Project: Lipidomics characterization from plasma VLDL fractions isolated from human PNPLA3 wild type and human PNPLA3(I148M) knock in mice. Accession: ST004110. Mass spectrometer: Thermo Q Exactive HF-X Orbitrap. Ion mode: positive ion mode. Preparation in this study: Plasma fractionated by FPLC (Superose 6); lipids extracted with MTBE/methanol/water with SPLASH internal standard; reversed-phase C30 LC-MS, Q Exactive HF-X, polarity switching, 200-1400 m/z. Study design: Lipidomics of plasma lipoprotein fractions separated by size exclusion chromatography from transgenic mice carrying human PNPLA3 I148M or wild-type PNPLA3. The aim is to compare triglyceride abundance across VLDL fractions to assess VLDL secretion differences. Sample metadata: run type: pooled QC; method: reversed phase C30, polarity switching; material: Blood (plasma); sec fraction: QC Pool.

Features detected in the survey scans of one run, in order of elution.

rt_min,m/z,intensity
14.91,1338.3779,5.7e5
14.91,1112.3374,2.3e5
14.91,239.1274,2.0e5
14.91,611.4639,1.9e5
14.92,1133.2926,8.3e5
14.92,1301.3583,8.0e5
14.92,1373.4056,5.9e5
14.92,1336.3806,5.0e5
14.92,564.5363,2.1e5
14.92,1376.4036,6.1e5
14.92,1302.3210,4.2e5
14.92,283.1748,1.8e5
14.93,1129.3535,3.6e5
14.93,1327.3806,2.8e5
14.93,215.1250,2.6e5
14.93,1304.3139,2.0e5
14.93,1379.4045,2.0e5
14.94,1127.3545,5.5e5
14.94,1126.3533,4.7e5
14.95,1374.4054,6.4e5
14.95,725.6872,2.6e5
14.95,1114.3432,2.1e5
14.96,1337.3808,5.8e5
14.96,1302.3521,2.4e5
14.96,707.4904,1.8e5
14.97,1134.2920,5.3e5
14.98,360.1799,3.3e5
14.99,814.6306,8.8e5
15.00,1135.2923,2.4e5
15.01,713.6124,2.9e5
15.03,815.6337,4.4e5
15.04,799.6655,5.5e5
15.05,717.5626,6.4e5
15.05,712.6079,6.0e5
15.09,800.6714,3.0e5
15.13,517.2557,2.5e5
15.23,772.2731,3.8e5
15.23,777.7185,3.8e5
15.24,250.1774,3.3e5
15.24,338.3412,2.2e5
